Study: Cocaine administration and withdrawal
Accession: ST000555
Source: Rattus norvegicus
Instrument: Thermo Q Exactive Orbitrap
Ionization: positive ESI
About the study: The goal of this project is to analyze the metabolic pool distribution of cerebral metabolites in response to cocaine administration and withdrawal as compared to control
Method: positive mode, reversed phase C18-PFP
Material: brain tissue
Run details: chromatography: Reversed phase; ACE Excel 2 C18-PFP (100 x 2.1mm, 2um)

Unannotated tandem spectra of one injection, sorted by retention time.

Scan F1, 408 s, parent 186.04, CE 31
Ion m/z: 77.10,95.16,104.02,110.11,111.17,120.08,123.11,125.17,126.03,138.22,139.12,140.15,141.15,142.97,149.09,151.15,153.09,154.10,157.03,158.21,167.08,168.08,169.01,170.08
Intensity: 7,8,12,61,8,12,11,3,5,6,11,12,5,17,5,8,8,4,20,8,74,31,55,100

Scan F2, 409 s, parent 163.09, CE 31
Ion m/z: 89.12,101.13,103.09,105.18,107.07,116.07,117.09,118.03,119.01,127.18,130.01,131.03,131.95,133.95,135.02,144.06,145.06,146.01,147.11,149.97
Intensity: 28,6,4,3,100,6,21,19,9,3,10,17,97,58,6,8,31,7,4,5

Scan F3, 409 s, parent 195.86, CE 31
Ion m/z: 163.26,164.03,177.08,178.02
Intensity: 10,100,5,8

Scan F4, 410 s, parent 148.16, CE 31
Ion m/z: 88.11,101.09,102.10,121.12,129.06,130.07,131.14
Intensity: 6,11,44,18,51,100,4

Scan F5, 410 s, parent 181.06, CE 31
Ion m/z: 132.37,133.11,134.14,135.19,148.99,152.07,153.05,162.07,163.05,164.09
Intensity: 4,57,100,24,45,19,5,13,22,4

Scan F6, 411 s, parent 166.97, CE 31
Ion m/z: 95.23,97.12,105.14,107.19,109.23,111.22,120.11,121.11,122.24,123.12,124.18,125.17,130.11,131.12,132.07,134.00,134.97,136.03,137.02,138.07,139.07,148.12,149.07,150.13
Intensity: 3,4,6,8,4,3,100,61,4,13,12,10,4,3,3,9,38,4,3,32,32,23,72,10

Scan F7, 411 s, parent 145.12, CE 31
Ion m/z: 85.10,99.10,127.03
Intensity: 36,30,100

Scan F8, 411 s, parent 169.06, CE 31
Ion m/z: 107.21,109.17,122.22,123.21,136.99,140.24,141.20,150.21,151.09,152.18
Intensity: 7,6,3,12,5,9,59,15,100,6

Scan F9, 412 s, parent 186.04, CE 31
Ion m/z: 77.15,95.06,104.16,110.09,111.20,120.02,123.10,125.25,126.22,138.21,139.14,140.10,141.04,142.30,142.99,144.08,149.15,150.34,151.09,153.03,154.14,157.05,158.07,167.08,168.14,169.07,169.99
Intensity: 7,9,10,63,7,12,11,3,4,5,18,11,3,5,17,3,4,4,7,8,4,25,9,76,41,54,100

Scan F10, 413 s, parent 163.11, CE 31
Ion m/z: 89.09,101.12,103.08,105.16,107.15,116.07,117.10,118.01,119.01,121.14,127.05,129.99,131.10,131.99,133.96,135.06,144.02,145.06,145.99,147.15,149.99
Intensity: 32,6,5,6,100,5,28,22,14,3,5,7,16,97,65,11,10,38,16,7,6

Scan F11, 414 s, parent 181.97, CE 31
Ion m/z: 133.15,134.14,135.13,136.20,149.12,153.13,154.18,161.99,163.14,164.04
Intensity: 51,100,47,6,14,5,13,4,13,20

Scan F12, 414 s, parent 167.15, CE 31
Ion m/z: 81.20,105.06,107.16,109.11,111.20,120.15,121.10,122.09,123.12,124.08,125.10,126.18,130.07,131.18,134.97,136.10,138.06,139.10,140.18,148.25,149.05,150.08
Intensity: 3,10,13,5,6,79,98,10,16,8,11,6,4,4,29,4,28,39,7,18,100,19

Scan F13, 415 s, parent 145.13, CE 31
Ion m/z: 85.13,86.17,99.10,127.01
Intensity: 41,3,25,100

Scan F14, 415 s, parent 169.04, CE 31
Ion m/z: 107.14,109.13,122.26,123.14,137.11,140.17,141.12,150.31,151.12,152.15
Intensity: 8,8,3,15,4,8,61,20,100,6

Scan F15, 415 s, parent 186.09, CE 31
Ion m/z: 77.12,95.12,104.14,110.09,111.12,120.03,123.22,126.15,138.15,139.11,140.13,141.09,143.10,149.13,151.04,153.12,157.05,158.12,167.10,168.22,169.06,170.02
Intensity: 6,8,11,40,4,13,9,4,4,10,10,3,15,3,7,4,14,5,47,35,37,100

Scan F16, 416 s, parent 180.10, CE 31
Ion m/z: 105.10,112.21,120.13,123.12,132.10,133.15,134.11,135.20,137.14,138.12,145.23,147.05,148.08,150.95,152.13,153.19,161.02,162.07,163.07
Intensity: 3,4,3,4,10,89,88,21,3,4,5,6,6,55,55,4,18,70,100

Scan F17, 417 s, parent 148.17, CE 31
Ion m/z: 88.18,101.11,102.11,121.11,129.07,130.07,131.06
Intensity: 5,10,44,10,45,100,4

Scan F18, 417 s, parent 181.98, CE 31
Ion m/z: 133.14,134.13,135.14,136.12,149.06,153.11,154.12,162.12,163.19,164.02
Intensity: 48,100,40,7,5,5,13,4,13,30

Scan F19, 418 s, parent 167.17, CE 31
Ion m/z: 81.28,83.24,95.17,105.16,107.16,108.26,109.27,110.08,111.15,120.17,121.11,122.12,123.14,124.22,125.17,126.07,130.08,131.22,135.07,136.16,138.17,139.19,140.17,148.39,149.07,150.07,151.24
Intensity: 3,3,4,7,12,4,5,3,4,82,100,9,21,8,12,4,6,6,13,5,21,33,11,22,92,22,3

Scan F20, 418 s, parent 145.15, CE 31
Ion m/z: 85.10,99.09,127.05
Intensity: 41,24,100

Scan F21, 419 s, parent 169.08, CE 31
Ion m/z: 107.11,109.14,123.12,140.25,141.11,150.37,151.10,152.11
Intensity: 9,10,16,9,55,19,100,6

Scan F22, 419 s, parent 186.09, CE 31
Ion m/z: 77.05,95.11,104.13,110.16,111.18,120.12,123.13,125.10,126.08,138.18,139.10,140.15,141.14,142.42,143.10,149.18,151.14,153.10,157.08,158.18,167.06,168.23,169.07,170.00
Intensity: 7,9,14,50,7,11,11,3,5,4,14,10,4,6,13,5,7,4,15,7,57,35,45,100

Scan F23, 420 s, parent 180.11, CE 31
Ion m/z: 132.15,133.11,134.13,135.14,137.06,138.18,145.12,147.03,147.96,150.94,152.09,153.12,161.12,162.00,163.06
Intensity: 8,77,84,21,3,4,5,7,4,47,57,4,19,65,100

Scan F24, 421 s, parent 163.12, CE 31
Ion m/z: 89.11,101.15,103.11,105.12,107.04,116.01,117.06,118.12,119.08,121.10,127.05,129.97,131.11,131.98,134.05,135.02,135.95,144.14,145.07,145.97,147.09
Intensity: 31,7,3,6,100,4,32,7,12,4,5,3,11,25,18,9,5,13,41,32,5

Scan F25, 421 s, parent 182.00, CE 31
Ion m/z: 133.15,134.13,135.11,136.20,153.06,154.09,162.00,163.26,164.00
Intensity: 45,100,39,7,4,17,3,12,35

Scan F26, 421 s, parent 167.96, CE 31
Ion m/z: 95.19,105.12,107.07,109.03,111.22,121.16,122.08,123.21,124.09,125.17,126.17,136.12,138.25,139.06,140.16,149.10,150.02,151.08
Intensity: 3,4,6,3,3,38,19,8,5,10,7,5,3,27,27,51,100,25

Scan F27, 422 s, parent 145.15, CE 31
Ion m/z: 85.13,99.10,127.03
Intensity: 42,23,100

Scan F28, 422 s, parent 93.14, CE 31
Ion m/z: 57.14,75.05
Intensity: 11,100

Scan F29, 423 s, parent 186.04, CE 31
Ion m/z: 77.07,95.09,104.07,110.14,111.18,120.12,123.14,125.08,126.16,138.14,139.16,140.13,141.08,142.36,143.01,149.15,151.08,153.04,157.17,158.11,167.09,168.11,169.06,170.02
Intensity: 6,10,9,55,5,13,9,3,6,6,13,10,4,4,18,5,5,6,19,6,71,31,38,100

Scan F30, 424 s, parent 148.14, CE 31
Ion m/z: 88.16,101.12,102.10,121.11,129.12,130.05,131.17
Intensity: 6,12,47,6,49,100,4

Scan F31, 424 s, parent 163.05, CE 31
Ion m/z: 89.15,101.14,107.16,116.19,117.07,118.11,119.00,121.09,127.13,131.01,131.96,134.05,135.04,136.09,144.00,145.05,145.97,147.04
Intensity: 27,7,100,4,23,4,9,4,4,7,12,8,8,3,17,28,25,5

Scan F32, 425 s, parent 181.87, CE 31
Ion m/z: 133.11,134.15,135.11,136.13,153.09,154.08,162.07,163.28,163.97
Intensity: 45,100,39,5,5,14,3,15,30

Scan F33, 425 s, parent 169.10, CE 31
Ion m/z: 107.09,109.21,123.16,140.28,141.14,150.23,151.10,152.17
Intensity: 8,8,15,7,61,15,100,5

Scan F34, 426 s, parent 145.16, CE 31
Ion m/z: 85.12,99.11,127.06
Intensity: 45,24,100

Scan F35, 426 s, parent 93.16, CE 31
Ion m/z: 57.19,75.07
Intensity: 13,100

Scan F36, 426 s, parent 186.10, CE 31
Ion m/z: 77.15,95.12,104.12,110.08,111.17,120.06,123.14,126.20,138.05,139.12,140.18,142.95,145.87,151.07,153.05,157.08,158.20,167.05,168.20,169.08,170.04
Intensity: 6,8,11,47,5,12,9,3,4,13,9,14,3,8,3,20,6,60,37,39,100

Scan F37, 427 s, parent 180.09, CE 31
Ion m/z: 105.18,112.24,123.11,132.18,133.15,134.17,135.14,138.21,144.24,145.06,146.95,150.33,151.03,152.10,153.18,160.98,162.05,163.07,165.12
Intensity: 4,4,4,10,79,76,18,4,3,6,4,5,37,48,4,15,77,100,3

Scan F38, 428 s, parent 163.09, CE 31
Ion m/z: 89.08,101.20,107.09,117.06,119.05,121.19,127.06,131.06,132.01,134.07,135.06,136.08,144.01,145.06,146.09,147.00
Intensity: 28,6,100,23,8,3,5,6,9,6,7,4,13,32,36,5

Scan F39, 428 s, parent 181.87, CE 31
Ion m/z: 133.12,134.14,135.15,136.09,153.08,154.15,163.20,164.00
Intensity: 44,100,41,6,5,13,16,38

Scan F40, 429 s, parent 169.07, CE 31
Ion m/z: 107.17,109.13,123.14,140.17,141.12,150.26,151.08,152.12
Intensity: 7,9,13,8,61,14,100,6
